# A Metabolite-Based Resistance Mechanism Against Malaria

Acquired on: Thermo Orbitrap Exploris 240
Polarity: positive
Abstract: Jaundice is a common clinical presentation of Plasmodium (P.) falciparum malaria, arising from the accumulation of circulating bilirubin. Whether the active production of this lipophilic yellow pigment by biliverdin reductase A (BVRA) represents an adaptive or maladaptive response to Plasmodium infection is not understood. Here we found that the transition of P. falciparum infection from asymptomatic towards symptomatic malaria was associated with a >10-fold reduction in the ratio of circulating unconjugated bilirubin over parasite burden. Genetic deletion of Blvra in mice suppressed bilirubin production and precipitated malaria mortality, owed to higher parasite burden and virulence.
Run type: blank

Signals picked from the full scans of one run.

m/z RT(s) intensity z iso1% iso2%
377.8061 586 1.2e4 - - -
312.2374 586 1.1e4 - - -
316.2112 587 1.4e4 - - -
332.3427 587 1.3e4 - - -
155.1063 587 1.2e4 - - -
480.3338 587 1.2e4 - - -
167.0807 587 9.7e3 - - -
272.1851 588 1.8e4 - - -
206.0663 588 1.7e4 - - -
422.3831 588 1.5e4 - - -
158.1172 588 1.2e4 - - -
546.3728 588 1.1e4 - - -
502.3469 589 1.4e4 - - -
247.1082 589 1.3e4 - - -
96.0805 589 1.1e4 - - -
173.1168 589 1.0e4 - - -
181.1695 590 1.2e4 - - -
296.2577 590 1.1e4 - - -
203.9475 590 1.2e4 - - -
202.9497 592 1.3e4 - - -
226.1295 592 1.1e4 - - -
158.9630 592 1.1e4 - - -
362.8695 592 1.1e4 - - -
120.0805 592 1.0e4 - - -
79.0428 593 1.3e4 - - -
153.1383 593 1.2e4 - - -
71.0602 593 9.9e3 - - -
112.0884 593 9.6e3 - - -
74.0993 594 1.4e4 - - -
212.1640 594 1.1e4 - - -
367.2681 594 1.0e4 - - -
361.3651 596 1.3e4 - - -
226.1796 596 1.1e4 - - -
163.1226 596 1.1e4 - - -
161.1645 596 9.7e3 - - -
169.1332 597 1.5e4 - - -
240.9022 597 1.2e4 - - -
161.9830 597 1.1e4 - - -
199.9986 597 1.1e4 - - -
304.1748 597 1.1e4 - - -
332.3431 598 1.2e4 - - -
233.1854 598 9.7e3 - - -
147.0761 599 2.4e4 - - -
497.4230 599 1.2e4 - - -
332.8793 599 1.1e4 - - -
74.0979 600 4.9e4 - - -
402.2326 600 1.2e4 - - -
184.1440 600 1.0e4 - - -
377.3257 600 1.0e4 - - -
455.8222 600 9.9e3 - - -
304.2949 601 1.4e4 - - -
341.9036 601 1.2e4 - - -
218.9777 601 1.0e4 - - -
152.9468 602 3.4e4 - - -
252.1436 602 2.5e4 - - -
236.9080 602 1.0e4 - - -
321.1303 602 1.2e4 - - -
352.3050 602 1.0e4 - - -
628.4978 602 9.9e3 - - -
97.0394 603 1.1e4 - - -
267.1797 603 1.1e4 - - -
100.9666 603 1.0e4 - - -
350.8916 603 9.8e3 - - -
220.9341 604 4.0e4 - - -
193.9732 604 3.3e4 - - -
295.2109 604 1.7e4 - - -
146.1172 604 1.1e4 - - -
183.9444 604 1.0e4 - - -
369.8622 605 1.7e4 - - -
332.3202 605 1.1e4 - - -
183.0777 605 1.1e4 - - -
300.8771 605 1.0e4 - - -
182.9806 606 1.8e4 - - -
198.1484 606 1.3e4 - - -
103.1308 607 1.1e4 - - -
158.9632 607 1.1e4 - - -
288.9215 608 2.5e4 - - -
368.8644 608 1.4e4 - - -
132.0652 608 1.1e4 - - -
227.1273 608 1.0e4 - - -
210.9053 608 9.5e3 - - -
278.8925 609 1.0e4 - - -
72.0442 609 1.0e4 - - -
389.2567 609 9.5e3 - - -
304.8952 610 1.3e4 - - -
185.9772 610 1.1e4 - - -
358.2064 610 1.1e4 - - -
437.8495 610 9.5e3 - - -
502.3470 611 1.3e4 - - -
760.2185 611 1.2e4 - - -
112.0503 611 1.1e4 - - -
200.1640 611 1.0e4 - - -
282.9043 612 1.2e4 - - -
284.1698 612 1.1e4 - - -
171.0053 613 1.3e4 - - -
142.1223 613 1.2e4 - - -
258.1095 613 1.7e4 - - -
285.2095 613 1.3e4 - - -
363.3098 613 1.1e4 - - -
354.2841 614 1.1e4 - - -
